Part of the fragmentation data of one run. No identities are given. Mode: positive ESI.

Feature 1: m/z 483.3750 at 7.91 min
peak_mz = { 97.059, 109.103, 113.093, 125.057, 165.052, 179.108, 189.124, 191.175, 203.179, 207.097, 209.145, 210.121, 249.179, 265.038, 267.143, 337.186, 409.224, 420.355, 433.346, 480.384, 481.372, 483.382 };
height = { 9, 8, 8, 7, 9, 8, 10, 7, 10, 8, 7, 10, 10, 10, 8, 7, 11, 7, 8, 9, 28, 100 };

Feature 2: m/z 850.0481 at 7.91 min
peak_mz = { 177.162, 181.128, 182.084, 289.217, 293.099, 294.210, 297.925, 383.207, 398.239, 445.348, 451.944, 521.333, 563.958, 574.315, 594.331, 675.990, 677.478, 807.996, 809.001, 847.505, 847.556, 848.513 };
height = { 11, 21, 14, 12, 12, 14, 12, 13, 15, 12, 12, 13, 12, 23, 12, 27, 11, 100, 19, 17, 29, 18 };

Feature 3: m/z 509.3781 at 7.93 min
peak_mz = { 106.071, 125.092, 139.072, 171.082, 183.103, 209.037, 225.114, 227.142, 238.810, 245.139, 247.163, 251.128, 273.146, 283.238, 284.332, 365.303, 395.275, 470.339, 506.367, 507.333, 507.397, 509.383 };
height = { 15, 16, 13, 15, 13, 13, 13, 18, 16, 21, 11, 12, 13, 11, 25, 18, 15, 22, 13, 31, 19, 100 };

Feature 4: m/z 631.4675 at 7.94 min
peak_mz = { 111.043, 123.121, 185.134, 189.112, 197.137, 227.133, 229.161, 273.267, 289.296, 322.239, 397.334, 407.368, 425.344, 426.338, 429.291, 431.391, 441.384, 443.361, 444.344, 453.376, 628.462, 629.421 };
height = { 29, 40, 33, 44, 36, 37, 45, 67, 53, 31, 29, 35, 55, 47, 31, 35, 34, 93, 44, 35, 36, 100 };

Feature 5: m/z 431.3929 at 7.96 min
peak_mz = { 145.090, 159.112, 161.128, 175.105, 179.176, 183.111, 185.130, 203.184, 227.177, 321.240, 321.262, 375.223, 383.363, 385.162, 393.344, 395.378, 401.097, 413.381, 414.383, 415.396, 429.308 };
height = { 70, 40, 75, 66, 50, 50, 49, 60, 26, 46, 66, 55, 49, 47, 72, 48, 13, 100, 42, 31, 35 };

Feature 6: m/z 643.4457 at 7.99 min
peak_mz = { 151.143, 171.101, 175.096, 185.103, 190.110, 194.123, 209.185, 213.108, 227.126, 239.239, 245.155, 287.153, 317.173, 369.189, 387.202, 408.308, 451.362, 483.362, 484.365, 625.425, 641.433, 643.455 };
height = { 34, 41, 34, 31, 21, 24, 26, 23, 100, 30, 27, 21, 29, 36, 87, 24, 26, 34, 24, 62, 29, 41 };

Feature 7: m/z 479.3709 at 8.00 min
peak_mz = { 87.045, 95.049, 125.094, 127.034, 128.112, 135.077, 163.111, 178.064, 203.173, 223.129, 224.124, 289.257, 295.156, 305.283, 311.181, 313.270, 433.417, 464.389, 469.303, 477.297, 477.356, 479.366 };
height = { 11, 13, 14, 9, 12, 11, 8, 12, 9, 57, 9, 9, 9, 11, 9, 9, 12, 13, 9, 19, 24, 100 };

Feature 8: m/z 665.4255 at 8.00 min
peak_mz = { 87.046, 127.073, 137.059, 167.102, 189.016, 227.126, 229.158, 233.190, 243.121, 245.137, 311.281, 319.233, 349.215, 379.338, 393.229, 427.377, 458.384, 464.351, 662.428, 662.493, 663.456, 665.433 };
height = { 12, 14, 13, 12, 12, 19, 12, 14, 15, 15, 12, 13, 13, 12, 14, 16, 14, 17, 17, 19, 59, 100 };

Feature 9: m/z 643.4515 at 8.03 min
peak_mz = { 95.085, 144.114, 185.130, 195.101, 223.071, 238.109, 266.177, 271.057, 317.165, 347.224, 357.189, 371.243, 373.217, 425.220, 435.388, 438.391, 455.382, 457.365, 465.372, 607.448, 641.434, 643.446 };
height = { 30, 27, 28, 26, 29, 27, 29, 29, 41, 29, 39, 29, 45, 33, 34, 32, 41, 40, 32, 38, 81, 100 };

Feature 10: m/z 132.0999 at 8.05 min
peak_mz = { 103.956, 121.967, 132.100 };
height = { 25, 100, 12 };

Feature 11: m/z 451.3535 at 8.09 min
peak_mz = { 124.126, 149.135, 151.147, 163.145, 173.135, 175.153, 177.164, 179.175, 187.147, 189.160, 191.172, 201.164, 202.175, 203.180, 205.194, 217.190, 247.170, 268.217, 301.206, 391.328, 395.278, 451.351 };
height = { 8, 15, 8, 14, 12, 9, 13, 9, 32, 14, 10, 13, 9, 28, 13, 11, 14, 8, 10, 27, 8, 100 };

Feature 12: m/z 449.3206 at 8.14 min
peak_mz = { 120.090, 127.072, 128.079, 167.067, 169.110, 177.130, 177.160, 183.056, 189.161, 203.146, 209.157, 235.101, 235.133, 256.136, 265.247, 321.213, 364.167, 389.329, 400.791, 412.332, 447.293, 449.324 };
height = { 10, 12, 16, 9, 9, 6, 8, 7, 5, 11, 13, 8, 8, 3, 9, 9, 4, 3, 4, 9, 5, 100 };

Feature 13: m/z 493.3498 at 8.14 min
peak_mz = { 93.073, 149.094, 157.129, 164.155, 165.120, 167.107, 189.085, 191.106, 201.158, 209.109, 236.174, 298.064, 331.210, 335.285, 351.234, 376.325, 450.340, 457.354, 459.412, 491.363, 491.399, 493.353 };
height = { 6, 10, 7, 6, 5, 8, 9, 6, 7, 9, 10, 5, 6, 9, 5, 9, 6, 5, 7, 10, 6, 100 };

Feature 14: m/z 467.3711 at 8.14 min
peak_mz = { 121.107, 125.097, 129.051, 138.098, 151.077, 166.129, 172.116, 175.104, 179.107, 197.120, 199.148, 203.175, 217.195, 305.273, 331.232, 408.367, 419.334, 447.404, 447.707, 448.742, 465.294, 465.334 };
height = { 50, 61, 50, 47, 72, 46, 31, 32, 51, 32, 41, 80, 93, 46, 51, 37, 39, 39, 35, 31, 36, 100 };

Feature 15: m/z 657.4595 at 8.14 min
peak_mz = { 83.086, 96.052, 109.066, 171.115, 202.162, 211.056, 233.161, 234.127, 242.195, 302.182, 333.215, 397.364, 398.368, 403.227, 421.349, 444.269, 451.356, 469.369, 470.361, 655.399, 655.482, 657.464 };
height = { 46, 62, 49, 57, 56, 55, 58, 40, 60, 55, 39, 57, 46, 54, 63, 47, 47, 44, 60, 75, 75, 100 };

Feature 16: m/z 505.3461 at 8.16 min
peak_mz = { 85.028, 108.086, 109.104, 125.092, 140.083, 151.113, 159.079, 181.085, 185.127, 193.104, 233.119, 290.109, 307.965, 349.248, 379.325, 384.321, 475.325, 485.365, 503.286, 503.333, 503.368, 505.350 };
height = { 2, 2, 2, 2, 2, 3, 2, 4, 2, 3, 2, 2, 2, 2, 2, 2, 3, 1, 5, 6, 5, 100 };

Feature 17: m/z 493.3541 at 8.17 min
peak_mz = { 80.950, 87.042, 171.104, 183.968, 191.106, 195.135, 201.125, 211.135, 212.135, 218.132, 221.146, 235.136, 284.257, 360.001, 455.243, 475.308, 478.365, 490.351, 491.241, 491.336, 491.380, 491.452 };
height = { 62, 97, 50, 45, 42, 53, 82, 55, 70, 86, 85, 85, 50, 56, 42, 52, 43, 45, 45, 60, 100, 53 };

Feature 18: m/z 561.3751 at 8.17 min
peak_mz = { 147.113, 157.119, 177.119, 195.100, 216.151, 250.113, 253.137, 261.158, 263.160, 264.168, 267.257, 276.160, 279.129, 315.265, 325.263, 355.350, 415.235, 449.333, 504.406, 517.274, 559.393, 561.375 };
height = { 5, 6, 3, 5, 4, 4, 6, 4, 12, 4, 5, 4, 6, 4, 4, 8, 4, 6, 6, 4, 25, 100 };

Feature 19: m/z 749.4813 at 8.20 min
peak_mz = { 95.085, 103.056, 123.040, 127.110, 147.085, 155.087, 165.085, 178.057, 182.124, 183.108, 233.157, 263.134, 293.150, 409.279, 410.337, 503.408, 505.352, 562.391, 689.447, 747.455, 747.555, 749.481 };
height = { 10, 20, 12, 11, 10, 14, 12, 14, 11, 10, 19, 12, 13, 11, 12, 10, 24, 12, 10, 46, 23, 100 };

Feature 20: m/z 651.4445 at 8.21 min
peak_mz = { 105.066, 110.070, 165.121, 199.097, 209.116, 211.098, 221.108, 227.134, 229.128, 245.131, 309.278, 311.293, 371.257, 377.219, 463.379, 537.383, 632.454, 648.436, 649.429, 649.513, 649.541, 651.445 };
height = { 13, 15, 11, 13, 11, 12, 10, 12, 13, 11, 10, 21, 15, 14, 10, 13, 11, 18, 41, 11, 12, 100 };

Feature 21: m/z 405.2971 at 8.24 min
peak_mz = { 117.091, 123.040, 149.055, 173.137, 182.089, 199.109, 213.099, 271.074, 279.231, 280.229, 293.218, 359.220, 403.232, 405.297 };
height = { 4, 7, 21, 7, 4, 7, 8, 6, 6, 5, 6, 6, 6, 100 };

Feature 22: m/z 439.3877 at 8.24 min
peak_mz = { 95.086, 97.063, 99.079, 157.105, 161.131, 175.144, 187.145, 189.163, 191.179, 203.183, 217.185, 221.190, 223.073, 243.210, 245.227, 247.215, 323.278, 360.169, 383.307, 437.326, 437.379, 439.392 };
height = { 27, 19, 18, 24, 12, 26, 17, 15, 48, 28, 12, 15, 12, 20, 12, 13, 21, 15, 14, 23, 16, 100 };

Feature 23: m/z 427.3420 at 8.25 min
peak_mz = { 97.066, 109.099, 115.070, 123.045, 125.057, 126.051, 143.068, 144.078, 148.120, 159.116, 169.084, 207.177, 217.196, 229.153, 257.230, 261.203, 267.268, 268.275, 409.324, 425.285, 425.362, 427.345 };
height = { 26, 19, 10, 10, 100, 14, 72, 16, 12, 16, 11, 11, 11, 11, 16, 13, 42, 13, 49, 22, 12, 55 };

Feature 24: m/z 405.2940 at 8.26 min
peak_mz = { 107.084, 109.100, 149.061, 227.120, 347.296, 379.310, 385.331 };
height = { 96, 93, 100, 59, 57, 53, 56 };

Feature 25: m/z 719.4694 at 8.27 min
peak_mz = { 101.098, 117.093, 127.071, 133.083, 177.113, 185.111, 193.121, 203.111, 215.133, 239.095, 252.105, 316.193, 367.274, 399.296, 434.293, 449.315, 477.275, 531.365, 716.482, 716.539, 717.487, 719.466 };
height = { 7, 9, 5, 5, 6, 5, 6, 7, 6, 7, 6, 7, 6, 6, 7, 7, 5, 8, 11, 5, 22, 100 };

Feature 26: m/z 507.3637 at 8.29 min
peak_mz = { 95.049, 99.077, 137.059, 163.152, 171.102, 173.130, 175.116, 183.103, 195.103, 196.100, 207.096, 225.108, 268.281, 297.211, 337.295, 351.252, 365.313, 383.063, 491.436, 505.336, 505.379, 507.368 };
height = { 7, 7, 6, 6, 8, 6, 7, 8, 12, 5, 6, 6, 7, 5, 5, 5, 5, 7, 5, 5, 10, 100 };

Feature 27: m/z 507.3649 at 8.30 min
peak_mz = { 114.052, 161.094, 165.104, 191.070, 193.141, 205.072, 205.158, 207.099, 209.152, 210.184, 211.092, 219.099, 223.135, 225.116, 249.076, 251.132, 293.204, 307.150, 363.215, 504.347, 505.358, 507.359 };
height = { 8, 7, 4, 3, 5, 5, 5, 7, 13, 5, 5, 6, 7, 5, 6, 6, 8, 4, 8, 4, 18, 100 };

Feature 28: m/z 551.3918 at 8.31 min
peak_mz = { 98.107, 111.082, 141.052, 153.129, 179.115, 185.094, 195.138, 209.117, 211.087, 221.156, 227.133, 227.173, 237.177, 278.195, 310.165, 317.217, 340.299, 517.462, 548.401, 549.375, 549.427, 551.390 };
height = { 5, 15, 8, 6, 8, 8, 12, 8, 16, 6, 7, 6, 6, 5, 9, 6, 5, 7, 8, 15, 9, 100 };

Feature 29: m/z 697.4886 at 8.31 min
peak_mz = { 141.092, 161.133, 213.107, 223.107, 225.118, 261.221, 297.173, 305.175, 312.189, 313.271, 333.174, 359.230, 415.238, 441.251, 452.358, 537.370, 538.382, 552.482, 694.459, 695.433, 695.488, 695.530 };
height = { 68, 71, 81, 53, 51, 54, 57, 50, 56, 92, 50, 52, 91, 59, 51, 53, 51, 55, 100, 75, 88, 54 };

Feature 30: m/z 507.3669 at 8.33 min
peak_mz = { 99.048, 137.099, 140.074, 165.089, 193.127, 194.087, 205.092, 212.121, 225.111, 235.137, 314.288, 342.957, 361.260, 389.315, 437.283, 446.407, 447.340, 488.373, 492.385, 505.343, 505.391, 507.361 };
height = { 13, 20, 10, 14, 13, 11, 25, 15, 14, 15, 11, 14, 10, 16, 10, 13, 17, 11, 15, 32, 15, 100 };

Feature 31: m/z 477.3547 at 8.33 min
peak_mz = { 105.067, 159.119, 164.096, 177.089, 179.107, 180.160, 180.900, 191.108, 209.079, 231.142, 251.042, 271.111, 293.283, 293.327, 295.309, 415.369, 461.369, 475.337, 475.387, 477.354 };
height = { 18, 14, 6, 16, 14, 7, 5, 11, 22, 13, 26, 10, 10, 5, 12, 9, 6, 51, 16, 100 };

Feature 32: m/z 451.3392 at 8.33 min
peak_mz = { 99.115, 109.098, 179.106, 186.133, 187.143, 205.124, 213.146, 237.146, 250.250, 256.161, 369.301, 370.207, 429.380, 433.332, 434.358, 449.202, 449.320, 451.339 };
height = { 9, 9, 2, 10, 2, 7, 13, 8, 7, 17, 12, 9, 5, 10, 9, 12, 12, 100 };

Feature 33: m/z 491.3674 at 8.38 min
peak_mz = { 97.100, 155.113, 175.123, 189.091, 191.138, 207.070, 207.098, 210.178, 233.114, 234.096, 235.127, 236.127, 237.150, 307.157, 323.174, 332.103, 341.243, 413.323, 466.380, 471.374, 489.348, 491.368 };
height = { 7, 7, 7, 23, 9, 12, 10, 8, 24, 7, 39, 7, 9, 7, 6, 6, 7, 6, 6, 7, 73, 100 };

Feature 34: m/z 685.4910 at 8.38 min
peak_mz = { 207.106, 217.102, 227.131, 233.175, 295.004, 305.211, 347.195, 385.230, 397.222, 407.256, 411.236, 412.230, 423.271, 429.256, 431.194, 497.374, 623.474, 668.512, 669.501, 681.484, 682.516, 683.488 };
height = { 62, 50, 100, 74, 64, 57, 50, 59, 83, 49, 72, 67, 52, 73, 52, 60, 66, 73, 62, 52, 79, 84 };

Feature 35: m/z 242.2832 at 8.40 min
peak_mz = { 108.052, 120.795, 242.287 };
height = { 14, 4, 100 };

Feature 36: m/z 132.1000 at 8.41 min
peak_mz = { 121.966, 122.566 };
height = { 100, 5 };

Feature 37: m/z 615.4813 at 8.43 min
peak_mz = { 109.064, 121.104, 147.116, 217.145, 237.162, 239.231, 253.195, 257.172, 313.268, 314.269, 331.150, 335.251, 359.242, 407.296, 409.354, 410.349, 427.352, 435.356, 455.371, 479.415, 597.459, 613.405 };
height = { 34, 51, 60, 35, 37, 42, 36, 42, 66, 34, 45, 50, 89, 35, 39, 44, 34, 40, 100, 40, 32, 39 };

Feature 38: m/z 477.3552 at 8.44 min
peak_mz = { 98.979, 107.085, 111.086, 119.087, 162.129, 217.162, 219.147, 251.039, 253.101, 297.252, 322.223, 325.310, 331.261, 335.258, 359.291, 419.338, 443.342, 449.394, 474.359, 475.274, 477.357 };
height = { 1, 3, 5, 4, 6, 4, 4, 5, 1, 4, 3, 3, 4, 3, 3, 2, 4, 4, 4, 3, 100 };

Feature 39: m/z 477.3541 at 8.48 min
peak_mz = { 97.060, 111.081, 117.094, 191.107, 192.127, 199.146, 221.151, 261.141, 283.246, 305.124, 362.215, 439.358, 444.279, 474.332, 475.304, 475.348, 477.356 };
height = { 18, 13, 11, 26, 8, 9, 12, 10, 9, 14, 11, 8, 9, 14, 4, 9, 100 };

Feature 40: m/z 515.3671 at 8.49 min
peak_mz = { 133.065, 149.094, 168.106, 171.066, 211.131, 226.115, 231.204, 233.114, 234.114, 235.129, 251.118, 261.147, 313.269, 369.333, 473.317, 479.398, 481.407, 496.424, 501.380, 513.355, 513.409, 515.368 };
height = { 12, 10, 9, 11, 12, 9, 10, 47, 22, 22, 12, 60, 13, 11, 9, 12, 10, 9, 14, 33, 14, 100 };

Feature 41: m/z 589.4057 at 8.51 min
peak_mz = { 83.047, 132.104, 167.104, 171.130, 190.094, 191.106, 195.108, 203.072, 229.123, 234.237, 235.160, 305.181, 307.185, 309.163, 333.161, 334.165, 343.255, 433.350, 436.324, 465.356, 587.408, 589.405 };
height = { 3, 4, 4, 5, 4, 5, 4, 5, 4, 5, 4, 3, 4, 7, 14, 8, 5, 3, 3, 5, 6, 100 };

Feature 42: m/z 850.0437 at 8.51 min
peak_mz = { 151.078, 167.105, 175.133, 179.142, 225.928, 263.169, 272.162, 275.157, 293.181, 295.184, 297.943, 349.235, 421.226, 438.131, 523.939, 675.974, 807.992, 808.989, 846.587, 847.548, 848.508, 850.039 };
height = { 12, 18, 11, 13, 12, 11, 10, 10, 16, 15, 12, 10, 11, 11, 14, 45, 100, 13, 15, 24, 12, 52 };

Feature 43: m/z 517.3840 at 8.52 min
peak_mz = { 123.084, 128.081, 133.076, 148.113, 193.121, 221.161, 227.163, 233.113, 234.119, 235.137, 249.220, 261.145, 293.179, 297.243, 314.294, 319.259, 349.192, 403.163, 496.425, 515.361, 515.445, 517.378 };
height = { 7, 7, 4, 6, 5, 5, 5, 34, 8, 11, 5, 39, 6, 6, 8, 5, 5, 5, 4, 29, 5, 100 };

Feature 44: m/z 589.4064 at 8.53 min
peak_mz = { 107.084, 137.096, 165.070, 171.100, 173.088, 187.104, 203.131, 238.156, 240.167, 246.197, 263.164, 264.179, 269.222, 333.163, 334.167, 409.348, 427.357, 514.301, 567.356, 571.436, 587.401, 589.409 };
height = { 3, 4, 4, 5, 4, 3, 3, 4, 5, 3, 4, 4, 4, 9, 4, 4, 9, 5, 3, 3, 14, 100 };

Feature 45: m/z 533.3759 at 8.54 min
peak_mz = { 127.110, 147.046, 168.104, 175.115, 176.099, 181.113, 183.105, 199.144, 201.119, 205.083, 249.108, 277.186, 290.179, 349.169, 375.192, 408.307, 410.329, 447.307, 449.802, 531.161, 531.354, 533.377 };
height = { 8, 13, 9, 19, 8, 13, 7, 12, 10, 11, 15, 8, 13, 11, 13, 25, 9, 8, 10, 8, 34, 100 };

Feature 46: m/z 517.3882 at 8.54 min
peak_mz = { 107.087, 163.105, 168.110, 178.121, 189.084, 198.063, 217.122, 222.158, 233.112, 235.134, 241.146, 243.171, 253.258, 261.144, 263.156, 281.173, 357.289, 405.289, 421.238, 437.357, 515.324, 515.363 };
height = { 27, 16, 28, 21, 26, 8, 6, 25, 17, 49, 19, 14, 25, 100, 22, 21, 18, 20, 21, 31, 31, 50 };

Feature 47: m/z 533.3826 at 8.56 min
peak_mz = { 85.064, 123.040, 138.070, 149.134, 163.148, 191.180, 193.156, 223.096, 233.116, 251.122, 268.263, 279.154, 282.280, 295.204, 307.092, 399.323, 420.235, 530.355, 530.408, 531.378, 531.422, 533.376 };
height = { 5, 6, 6, 5, 6, 4, 5, 4, 8, 5, 5, 7, 10, 4, 6, 5, 5, 4, 4, 16, 8, 100 };

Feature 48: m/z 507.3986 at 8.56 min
peak_mz = { 83.050, 95.047, 109.057, 115.961, 145.099, 163.074, 177.092, 181.117, 193.117, 208.109, 209.108, 211.090, 211.131, 223.128, 251.160, 316.236, 317.101, 339.287, 447.117, 505.344, 505.381, 507.396 };
height = { 13, 12, 10, 10, 13, 10, 19, 9, 9, 13, 13, 11, 9, 70, 17, 8, 9, 14, 12, 14, 20, 100 };

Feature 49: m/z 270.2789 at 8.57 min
peak_mz = { 215.143, 270.279 };
height = { 16, 100 };

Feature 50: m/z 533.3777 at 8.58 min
peak_mz = { 93.068, 119.089, 161.133, 179.115, 215.174, 219.100, 221.081, 223.125, 225.085, 245.070, 250.118, 251.183, 254.252, 272.248, 280.265, 282.270, 344.219, 353.323, 477.349, 499.357, 531.378, 533.380 };
height = { 2, 1, 2, 2, 2, 1, 2, 1, 2, 2, 2, 2, 1, 2, 2, 3, 2, 2, 2, 2, 4, 100 };

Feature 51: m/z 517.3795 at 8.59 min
peak_mz = { 93.065, 101.069, 113.065, 117.086, 133.096, 143.068, 158.092, 183.119, 221.154, 235.131, 235.840, 243.174, 261.143, 275.160, 355.311, 411.337, 439.211, 471.324, 514.450, 515.249, 515.312, 515.363 };
height = { 25, 14, 43, 33, 24, 19, 17, 31, 36, 27, 13, 29, 28, 15, 17, 24, 18, 24, 17, 15, 31, 100 };

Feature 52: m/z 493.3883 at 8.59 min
peak_mz = { 79.053, 93.068, 95.047, 111.076, 125.061, 133.098, 147.084, 149.092, 175.110, 179.101, 181.118, 183.086, 191.108, 193.121, 209.116, 211.058, 219.144, 236.136, 355.307, 451.352, 477.378, 491.369 };
height = { 14, 13, 16, 13, 17, 14, 13, 11, 15, 18, 14, 14, 25, 25, 48, 15, 11, 12, 15, 14, 14, 100 };

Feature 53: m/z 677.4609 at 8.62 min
peak_mz = { 87.044, 110.108, 117.091, 175.136, 183.105, 187.142, 203.125, 225.112, 233.173, 263.087, 267.165, 277.180, 291.218, 313.287, 359.219, 421.219, 489.363, 637.443, 674.451, 675.453, 675.521, 677.457 };
height = { 7, 5, 9, 5, 7, 4, 6, 4, 8, 4, 5, 6, 7, 6, 5, 4, 5, 4, 4, 16, 9, 100 };

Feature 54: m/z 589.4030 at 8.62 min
peak_mz = { 95.086, 135.113, 175.116, 247.089, 249.189, 257.156, 291.162, 310.297, 313.262, 317.165, 321.169, 331.140, 333.164, 334.153, 431.319, 451.398, 516.409, 517.405, 586.401, 587.383, 587.421, 589.405 };
height = { 11, 13, 8, 11, 8, 8, 8, 13, 9, 9, 8, 10, 12, 9, 12, 10, 8, 8, 10, 22, 24, 100 };

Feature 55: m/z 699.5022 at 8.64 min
peak_mz = { 183.100, 184.104, 189.114, 227.128, 228.134, 245.145, 268.164, 281.290, 317.144, 353.196, 397.222, 398.228, 415.229, 416.240, 493.387, 511.402, 512.410, 542.342, 681.493, 682.501, 697.476, 697.552 };
height = { 8, 9, 14, 96, 20, 13, 10, 9, 9, 10, 100, 21, 85, 31, 9, 76, 13, 9, 40, 13, 10, 9 };

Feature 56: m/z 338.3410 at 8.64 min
peak_mz = { 109.100, 125.092, 197.094, 225.212, 268.265, 301.181, 321.304 };
height = { 100, 41, 52, 39, 22, 23, 31 };

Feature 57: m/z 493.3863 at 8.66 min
peak_mz = { 99.077, 109.103, 135.077, 147.115, 161.098, 169.119, 173.089, 189.089, 193.119, 221.149, 222.118, 223.024, 225.109, 227.089, 237.157, 267.276, 277.144, 351.322, 361.211, 477.394, 491.371, 493.393 };
height = { 36, 20, 19, 26, 49, 17, 15, 21, 82, 19, 21, 21, 27, 23, 25, 17, 13, 17, 14, 27, 100, 68 };

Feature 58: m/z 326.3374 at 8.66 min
peak_mz = { 106.072, 149.093, 170.100, 185.134, 219.172, 251.128, 307.191, 310.304, 324.190, 326.338 };
height = { 7, 10, 5, 10, 7, 7, 7, 7, 5, 100 };

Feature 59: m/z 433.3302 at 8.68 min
peak_mz = { 97.100, 98.981, 115.076, 119.086, 127.039, 147.076, 149.059, 167.071, 171.110, 173.113, 179.004, 201.146, 203.108, 214.156, 229.194, 233.110, 241.189, 251.193, 259.167, 337.240, 395.382, 433.324 };
height = { 11, 5, 12, 13, 10, 9, 8, 9, 7, 7, 10, 8, 10, 9, 6, 10, 6, 6, 11, 5, 8, 100 };

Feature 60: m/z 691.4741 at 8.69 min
peak_mz = { 95.083, 108.051, 161.137, 183.101, 189.129, 214.130, 235.129, 241.146, 265.103, 279.163, 283.147, 362.247, 409.219, 411.233, 432.101, 483.420, 579.978, 689.442, 689.481, 689.529, 689.591, 691.472 };
height = { 30, 28, 29, 36, 27, 31, 27, 30, 31, 43, 30, 27, 27, 41, 26, 38, 44, 62, 90, 34, 28, 100 };

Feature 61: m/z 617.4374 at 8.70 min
peak_mz = { 127.073, 143.083, 157.103, 173.118, 189.127, 198.113, 233.104, 239.150, 247.130, 278.196, 333.174, 361.216, 411.359, 412.369, 413.370, 425.344, 502.352, 547.379, 582.498, 584.446, 615.444, 617.429 };
height = { 11, 9, 10, 15, 10, 10, 9, 13, 12, 11, 13, 14, 100, 40, 25, 11, 11, 10, 12, 11, 26, 55 };

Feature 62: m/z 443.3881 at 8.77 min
peak_mz = { 97.067, 123.115, 135.114, 137.058, 149.140, 164.150, 169.046, 175.111, 175.152, 177.166, 189.160, 191.180, 267.164, 283.239, 317.236, 343.293, 357.313, 425.375, 426.377, 428.365, 441.326, 443.393 };
height = { 30, 30, 23, 31, 34, 23, 24, 35, 23, 23, 29, 59, 24, 25, 24, 26, 25, 100, 54, 29, 36, 64 };

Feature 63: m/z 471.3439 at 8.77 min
peak_mz = { 83.089, 93.066, 97.103, 108.051, 109.100, 153.125, 161.093, 161.128, 163.112, 167.099, 167.147, 183.116, 189.163, 192.180, 203.183, 215.103, 221.152, 229.187, 251.091, 265.182, 412.355, 471.338 };
height = { 14, 10, 8, 7, 7, 8, 7, 16, 7, 8, 7, 12, 9, 8, 11, 27, 8, 6, 6, 6, 7, 100 };

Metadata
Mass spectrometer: maXis
Run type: blank
Project: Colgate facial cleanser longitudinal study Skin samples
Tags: Facial cleanser, skin, temporal
